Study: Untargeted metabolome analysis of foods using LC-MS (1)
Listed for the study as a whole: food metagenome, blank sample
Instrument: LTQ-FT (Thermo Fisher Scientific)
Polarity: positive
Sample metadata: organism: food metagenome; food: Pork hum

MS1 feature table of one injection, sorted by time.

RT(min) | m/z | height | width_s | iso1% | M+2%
40.16 | 570.797 | 8.6e4 | 18 | 85 | -
40.16 | 827.932 | 8.3e4 | 11 | 91 | -
40.16 | 872.839 | 7.3e4 | 14 | - | -
40.16 | 734.056 | 5.9e4 | 9 | - | -
40.19 | 873.441 | 1.8e5 | 11 | - | -
40.19 | 873.040 | 1.8e5 | 12 | 30 | -
40.19 | 873.641 | 1.1e5 | 12 | - | -
40.19 | 638.952 | 9.1e4 | 7 | - | -
40.19 | 734.223 | 8.0e4 | 11 | - | -
40.19 | 1022.312 | 8.0e4 | 11 | - | -
40.19 | 881.068 | 7.3e4 | 9 | - | -
40.19 | 880.867 | 7.1e4 | 11 | - | -
40.19 | 782.380 | 7.0e4 | 12 | 131 | -
40.22 | 1094.552 | 1.2e5 | 10 | 132 | -
40.22 | 782.137 | 1.2e5 | 9 | 122 | -
40.22 | 852.094 | 7.1e4 | 12 | 113 | -
40.22 | 638.551 | 5.9e4 | 11 | - | -
40.22 | 851.927 | 5.5e4 | 7 | 142 | -
40.22 | 1094.303 | 5.2e4 | 14 | - | -
40.25 | 1094.804 | 1.5e5 | 10 | 70 | -
40.25 | 782.389 | 1.4e5 | 9 | 64 | -
40.25 | 932.890 | 5.8e4 | 14 | - | -
40.28 | 762.795 | 9.0e4 | 7 | - | -
40.28 | 762.995 | 6.9e4 | 14 | - | -
40.28 | 932.690 | 6.7e4 | 9 | - | -
40.28 | 932.490 | 6.4e4 | 7 | - | -
40.28 | 789.412 | 5.9e4 | 12 | 102 | -
40.28 | 1053.552 | 5.8e4 | 11 | - | -
40.28 | 639.153 | 5.5e4 | 21 | - | -
40.34 | 585.018 | 7.7e4 | 12 | 68 | -
40.34 | 881.844 | 7.4e4 | 11 | - | -
40.34 | 771.425 | 6.5e4 | 9 | 58 | -
40.37 | 756.218 | 7.8e4 | 12 | - | -
40.37 | 735.037 | 6.9e4 | 11 | - | -
40.37 | 789.583 | 6.8e4 | 12 | 110 | -
40.37 | 881.643 | 5.9e4 | 11 | - | -
40.37 | 881.442 | 5.3e4 | 16 | - | -
40.40 | 618.664 | 1.6e5 | 10 | 112 | -
40.40 | 907.260 | 7.8e4 | 14 | - | -
40.40 | 907.061 | 7.2e4 | 14 | - | -
40.40 | 756.050 | 6.3e4 | 9 | 97 | -
40.40 | 1026.485 | 6.2e4 | 10 | 77 | -
40.40 | 768.399 | 5.6e4 | 9 | - | -
40.40 | 789.417 | 5.1e4 | 10 | 118 | -
40.43 | 910.467 | 2.0e5 | 14 | - | -
40.43 | 909.664 | 1.3e5 | 12 | - | -
40.43 | 758.220 | 9.6e4 | 12 | - | -
40.43 | 726.679 | 7.0e4 | 16 | 112 | -
40.43 | 907.463 | 6.9e4 | 12 | - | -
40.43 | 927.493 | 6.8e4 | 7 | 80 | -
40.46 | 758.890 | 1.8e5 | 12 | - | -
40.46 | 910.666 | 1.4e5 | 10 | - | -
40.46 | 976.149 | 1.0e5 | 11 | 172 | -
40.46 | 1137.331 | 6.5e4 | 12 | - | -
40.46 | 460.247 | 6.0e4 | 7 | - | -
40.46 | 789.915 | 5.8e4 | 19 | - | -
40.48 | 650.341 | 1.9e5 | 12 | 40 | -
40.48 | 759.222 | 9.2e4 | 9 | - | -
40.48 | 866.452 | 7.8e4 | 12 | 136 | -
40.48 | 793.142 | 7.2e4 | 9 | - | -
40.48 | 948.451 | 6.0e4 | 10 | - | -
40.48 | 793.396 | 5.8e4 | 12 | - | -
40.48 | 748.389 | 5.8e4 | 14 | - | -
40.48 | 699.355 | 5.6e4 | 7 | 69 | -
40.51 | 650.091 | 1.6e5 | 12 | 124 | -
40.51 | 628.315 | 1.0e5 | 9 | 74 | -
40.51 | 560.328 | 8.2e4 | 19 | 28 | -
40.51 | 628.566 | 7.4e4 | 16 | - | -
40.51 | 750.122 | 7.4e4 | 11 | 123 | -
40.51 | 575.320 | 6.1e4 | 12 | - | -
40.54 | 719.408 | 1.6e5 | 12 | 89 | -
40.54 | 750.373 | 1.2e5 | 11 | - | -
40.54 | 806.428 | 7.4e4 | 11 | 79 | -
40.54 | 1003.476 | 7.2e4 | 12 | 106 | -
40.54 | 243.134 | 5.9e4 | 18 | - | -
40.54 | 750.874 | 5.1e4 | 9 | - | -
40.54 | 955.495 | 5.1e4 | 9 | 88 | -
40.58 | 839.078 | 1.3e5 | 11 | 149 | -
40.58 | 777.042 | 1.0e5 | 12 | 115 | -
40.58 | 508.767 | 8.3e4 | 12 | - | -
40.58 | 1258.113 | 7.5e4 | 11 | 90 | -
40.58 | 508.516 | 7.3e4 | 9 | - | -
40.58 | 677.687 | 5.5e4 | 11 | 110 | -
40.58 | 1165.061 | 5.4e4 | 12 | 149 | -
40.58 | 893.052 | 5.2e4 | 9 | - | -
40.58 | 652.693 | 5.1e4 | 12 | 71 | -
40.58 | 839.675 | 5.1e4 | 11 | - | -
40.61 | 1119.231 | 1.2e5 | 9 | 22 | -
40.61 | 1119.568 | 1.1e5 | 11 | - | -
40.61 | 652.361 | 8.5e4 | 10 | 78 | -
40.61 | 1119.901 | 7.5e4 | 11 | - | -
40.61 | 1053.999 | 7.2e4 | 14 | 87 | -
40.61 | 628.683 | 6.2e4 | 11 | 124 | -
40.61 | 599.824 | 5.8e4 | 10 | 95 | -
40.64 | 493.098 | 1.8e5 | 31 | 28 | -
40.64 | 895.856 | 1.7e5 | 12 | - | -
40.64 | 895.656 | 1.3e5 | 14 | 29 | -
40.64 | 837.615 | 8.9e4 | 12 | - | -
40.64 | 1160.049 | 6.4e4 | 12 | 112 | -
40.66 | 746.715 | 1.4e5 | 12 | - | -
40.66 | 896.058 | 1.4e5 | 10 | - | -
40.66 | 538.055 | 9.8e4 | 10 | 34 | -
40.66 | 747.048 | 8.7e4 | 10 | - | -
40.66 | 716.735 | 7.0e4 | 10 | 96 | -
40.66 | 837.414 | 6.0e4 | 14 | - | -
40.66 | 959.089 | 5.7e4 | 16 | - | -
40.66 | 600.075 | 5.6e4 | 16 | - | -
40.66 | 896.457 | 5.6e4 | 12 | - | -
40.66 | 746.380 | 5.4e4 | 12 | 53 | -
40.69 | 537.804 | 1.3e5 | 10 | 34 | -
40.69 | 746.547 | 1.2e5 | 16 | 96 | -
40.69 | 896.259 | 8.2e4 | 14 | - | -
40.69 | 837.815 | 7.3e4 | 12 | - | -
40.69 | 885.470 | 5.3e4 | 15 | - | -
40.72 | 866.370 | 8.2e4 | 14 | 48 | -
40.77 | 672.370 | 8.7e4 | 33 | 58 | -
40.80 | 1100.227 | 5.9e4 | 7 | - | -
40.80 | 601.662 | 5.1e4 | 14 | 130 | -
40.83 | 920.653 | 8.5e4 | 9 | - | -
40.83 | 656.678 | 7.6e4 | 9 | 101 | -
40.83 | 610.143 | 6.5e4 | 9 | - | -
40.83 | 825.419 | 5.5e4 | 9 | 79 | -
40.86 | 609.543 | 9.8e4 | 11 | - | -
40.86 | 971.508 | 8.3e4 | 14 | 61 | -
40.86 | 686.373 | 6.8e4 | 13 | - | -
40.86 | 1268.588 | 5.8e4 | 11 | - | -
40.86 | 1066.543 | 5.6e4 | 9 | - | -
40.86 | 921.053 | 5.4e4 | 13 | - | -
40.89 | 952.073 | 1.9e5 | 11 | - | -
40.89 | 952.274 | 1.8e5 | 9 | - | -
40.89 | 951.669 | 1.5e5 | 9 | 29 | -
40.89 | 609.744 | 1.5e5 | 16 | - | -
40.89 | 609.944 | 1.2e5 | 16 | - | -
40.89 | 952.472 | 8.5e4 | 14 | - | -
40.89 | 1182.062 | 7.3e4 | 11 | - | -
40.89 | 821.845 | 6.0e4 | 11 | - | -
40.92 | 892.711 | 1.0e5 | 11 | 64 | -
40.92 | 892.961 | 8.6e4 | 11 | - | -
40.92 | 1181.813 | 6.6e4 | 9 | 80 | -
40.92 | 761.928 | 6.3e4 | 16 | 69 | -
40.92 | 942.080 | 5.9e4 | 14 | - | -
40.92 | 942.280 | 5.9e4 | 23 | - | -
40.92 | 821.644 | 5.4e4 | 9 | - | -
40.96 | 714.369 | 1.9e5 | 12 | 17 | -
40.96 | 714.569 | 1.8e5 | 11 | - | -
40.96 | 792.890 | 8.0e4 | 13 | - | -
40.96 | 714.970 | 7.1e4 | 12 | - | -
40.96 | 609.544 | 6.2e4 | 7 | - | -
40.96 | 838.745 | 5.6e4 | 12 | 80 | -
40.96 | 951.471 | 5.5e4 | 11 | - | -
40.96 | 941.878 | 5.2e4 | 19 | - | -
40.96 | 612.338 | 5.2e4 | 7 | - | -
40.96 | 610.145 | 5.1e4 | 9 | - | -
40.98 | 714.769 | 1.8e5 | 11 | - | -
40.98 | 792.641 | 9.5e4 | 12 | 62 | -
40.98 | 898.419 | 7.1e4 | 14 | 90 | -
40.98 | 807.177 | 5.6e4 | 9 | 79 | -
40.98 | 833.898 | 5.2e4 | 11 | 70 | -
41.01 | 735.157 | 1.5e5 | 11 | 106 | -
41.01 | 735.909 | 1.1e5 | 11 | - | -
41.01 | 714.168 | 9.0e4 | 12 | 53 | -
41.01 | 980.209 | 7.0e4 | 16 | - | -
41.01 | 847.405 | 6.9e4 | 9 | 81 | -
41.01 | 1014.761 | 6.1e4 | 7 | - | -
41.01 | 862.972 | 5.2e4 | 12 | - | -
41.04 | 520.334 | 1.2e5 | 12 | 26 | -
41.04 | 624.694 | 6.4e4 | 10 | - | -
41.04 | 837.895 | 6.0e4 | 9 | 75 | -
41.07 | 601.336 | 6.0e4 | 16 | - | -
41.07 | 995.791 | 5.5e4 | 10 | - | -
41.10 | 682.136 | 1.3e5 | 14 | - | -
41.10 | 747.069 | 1.2e5 | 12 | 148 | -
41.10 | 768.180 | 6.6e4 | 12 | - | -
41.10 | 908.178 | 5.7e4 | 12 | 196 | -
41.10 | 924.985 | 5.5e4 | 9 | 98 | -
41.13 | 688.781 | 8.6e4 | 9 | - | -
41.13 | 976.443 | 5.7e4 | 12 | 92 | -
41.13 | 918.128 | 5.4e4 | 11 | 167 | -
41.16 | 689.599 | 1.3e5 | 13 | - | -
41.16 | 546.968 | 9.7e4 | 12 | 132 | -
41.16 | 737.885 | 8.8e4 | 9 | - | -
41.16 | 529.795 | 8.6e4 | 9 | - | -
41.16 | 672.371 | 7.9e4 | 11 | - | -
41.16 | 737.635 | 6.7e4 | 9 | - | -
41.16 | 701.861 | 5.3e4 | 18 | 96 | -
41.16 | 1017.476 | 5.1e4 | 25 | 101 | -
41.18 | 689.346 | 2.0e5 | 13 | - | -
41.18 | 912.507 | 1.1e5 | 9 | - | -
41.18 | 1115.553 | 9.6e4 | 9 | 93 | -
41.18 | 912.754 | 7.1e4 | 9 | - | -
41.18 | 1058.252 | 7.0e4 | 16 | 130 | -
41.18 | 635.332 | 5.2e4 | 14 | - | -
41.18 | 702.031 | 5.2e4 | 9 | 106 | -
41.21 | 784.386 | 1.1e5 | 13 | 75 | -
41.21 | 635.532 | 8.4e4 | 16 | - | -
41.21 | 1008.502 | 5.4e4 | 11 | 101 | -
41.21 | 794.158 | 5.4e4 | 9 | - | -
41.25 | 852.959 | 1.7e5 | 11 | 82 | -
41.25 | 537.134 | 1.2e5 | 9 | - | -
41.25 | 812.043 | 1.2e5 | 13 | 92 | -
